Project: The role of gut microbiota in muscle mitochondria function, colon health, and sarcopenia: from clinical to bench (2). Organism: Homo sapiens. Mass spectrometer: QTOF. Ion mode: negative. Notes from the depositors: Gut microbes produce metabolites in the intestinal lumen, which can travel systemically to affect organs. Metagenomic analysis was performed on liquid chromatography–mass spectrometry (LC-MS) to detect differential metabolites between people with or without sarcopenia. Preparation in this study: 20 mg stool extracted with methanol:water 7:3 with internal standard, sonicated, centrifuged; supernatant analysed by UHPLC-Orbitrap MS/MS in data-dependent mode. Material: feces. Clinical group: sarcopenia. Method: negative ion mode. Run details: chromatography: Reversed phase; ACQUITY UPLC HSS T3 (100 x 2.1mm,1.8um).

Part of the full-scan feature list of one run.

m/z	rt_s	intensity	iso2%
359.137	240	1.1e3	-
261.161	240	1.1e3	-
316.913	240	8.7e2	-
318.909	240	7.9e2	-
386.155	240	7.5e2	-
136.077	240	6.7e2	-
241.049	240	5.3e2	-
111.076	240	5.0e2	-
155.065	240	1.2e3	-
305.150	240	1.1e3	-
248.092	240	6.3e2	-
238.074	240	5.7e2	-
209.949	240	4.5e2	-
375.108	241	4.7e2	-
337.046	241	4.3e2	-
275.176	241	3.9e2	-
222.952	241	3.7e2	-
489.943	241	1.6e3	-
453.967	241	9.5e2	-
486.181	241	5.6e2	-
443.095	241	5.2e2	-
435.176	241	5.0e2	-
625.117	241	4.7e2	-
491.941	242	1.3e3	-
427.069	242	1.3e3	-
455.964	242	6.5e2	-
273.169	242	4.1e2	-
223.841	242	3.6e2	-
493.938	242	3.3e2	-
201.834	242	3.1e2	-
374.087	242	1.0e3	-
241.107	242	4.0e2	-
421.125	243	3.6e2	-
186.114	243	3.6e2	-
338.125	243	8.5e2	-
255.124	243	6.3e2	-
534.175	243	5.3e2	-
187.098	243	3.0e2	-
289.165	244	9.6e2	-
528.234	244	5.9e2	-
439.113	244	3.8e2	-
387.238	244	3.5e2	-
249.051	244	1.4e3	-
407.124	244	1.3e3	-
236.056	244	1.2e3	-
349.118	244	1.1e3	-
423.119	244	1.0e3	-
421.103	244	8.9e2	-
132.046	244	6.9e2	-
431.122	244	6.5e2	-
381.191	244	6.3e2	-
265.046	244	6.0e2	-
190.051	244	5.5e2	-
286.069	244	4.9e2	-
145.087	244	4.6e2	-
129.055	244	4.5e2	-
405.108	244	3.9e2	-
346.972	244	3.9e2	-
317.149	244	3.1e2	-
623.102	244	3.0e2	-
130.066	245	1.5e3	-
142.066	245	1.3e3	-
174.056	245	1.1e3	-
289.044	245	1.1e3	-
146.061	245	8.7e2	-
324.015	245	7.5e2	-
218.045	245	4.9e2	-
191.046	245	4.8e2	-
437.097	245	4.3e2	-
403.234	245	3.5e2	-
127.871	245	1.4e3	-
262.025	245	6.9e2	-
398.154	245	5.9e2	-
415.179	245	4.9e2	-
193.050	246	1.5e3	-
215.129	246	6.0e2	-
641.269	246	4.9e2	-
677.244	246	4.2e2	-
384.934	246	3.7e2	-
993.471	246	3.2e2	-
245.139	246	1.5e3	-
357.060	246	5.5e2	-
313.071	246	5.4e2	-
259.118	246	4.6e2	-
181.051	246	3.2e2	-
251.060	247	6.2e2	-
315.087	247	5.2e2	-
373.142	247	4.4e2	-
400.139	247	3.6e2	-
259.050	247	7.5e2	-
183.064	247	6.8e2	-
311.056	247	3.1e2	-
80.965	248	3.6e2	-
259.145	248	8.2e2	-
122.894	248	5.6e2	-
185.082	248	4.2e2	-
371.137	248	2.8e2	-
275.147	248	2.8e2	-
229.108	249	1.6e3	-
631.238	249	5.5e2	-
303.136	249	5.3e2	-
269.045	249	4.5e2	-
343.082	249	4.3e2	-
402.154	249	4.2e2	-
425.054	249	3.7e2	-
187.861	249	3.4e2	-
465.150	249	3.2e2	-
429.157	249	2.8e2	-
283.097	250	1.3e3	-
239.108	250	7.1e2	-
412.063	250	5.0e2	-
141.093	250	4.2e2	-
367.211	250	7.5e2	-
331.175	250	6.5e2	-
511.194	250	4.8e2	-
271.155	251	4.0e2	-
143.865	252	1.5e3	-
213.113	252	4.4e2	-
220.846	252	4.1e2	-
231.123	252	1.2e3	-
299.128	252	1.2e3	-
249.977	252	3.5e2	-
679.296	252	3.2e2	-
463.981	253	6.0e2	-
229.144	253	3.6e2	-
337.121	253	1.1e3	-
364.139	253	1.0e3	-
361.164	253	6.1e2	-
461.983	253	5.5e2	-
257.138	253	3.4e2	-
335.113	254	8.6e2	-
222.830	254	4.8e2	-
345.154	254	4.0e2	-
345.100	254	3.9e2	-
141.017	254	3.2e2	-
363.180	254	6.1e2	-
287.149	254	4.1e2	-
307.166	255	9.8e2	-
223.101	255	4.5e2	-
164.836	255	1.3e3	-
287.093	255	3.9e2	-
387.108	255	3.7e2	-
197.903	256	3.1e2	-
229.109	256	2.9e2	-
259.049	256	1.6e3	-
183.064	256	1.1e3	-
273.133	256	9.8e2	-
262.024	256	9.2e2	-
301.097	256	8.2e2	-
199.097	256	7.6e2	-
479.958	256	5.1e2	-
285.114	256	5.1e2	-
225.111	256	4.6e2	-
239.035	256	4.0e2	-
490.218	256	3.8e2	-
381.190	256	3.4e2	-
475.964	257	1.6e3	105
241.123	257	1.2e3	-
351.100	257	1.1e3	-
439.988	257	1.0e3	-
413.091	257	9.8e2	-
441.985	257	7.9e2	-
289.905	257	7.6e2	-
149.010	257	7.2e2	-
400.100	257	6.8e2	-
631.253	257	6.3e2	-
271.191	257	5.6e2	-
373.082	257	4.1e2	-
343.141	257	4.0e2	-
981.016	257	3.6e2	-
235.005	257	2.9e2	-
291.902	257	5.3e2	-
387.201	258	4.2e2	-
384.934	258	3.3e2	-
516.139	258	1.4e3	-
518.137	258	5.0e2	-
301.165	258	3.8e2	-
642.249	259	6.9e2	-
237.124	259	5.4e2	-
317.155	259	3.9e2	-
219.978	259	1.1e3	-
635.306	259	1.0e3	-
983.990	259	2.9e2	-
407.243	260	5.3e2	-
120.076	260	5.2e2	-
263.095	260	4.8e2	-
164.066	260	7.7e2	-
141.017	260	3.4e2	-
177.845	260	3.3e2	-
317.152	260	2.8e2	-
271.155	261	4.0e2	-
209.949	261	5.9e2	-
347.113	261	5.7e2	-
117.020	261	4.8e2	-
327.087	261	3.5e2	-
303.180	261	3.4e2	-
307.165	262	1.4e3	-
189.957	262	4.0e2	-
249.978	262	3.8e2	-
222.832	262	3.2e2	-
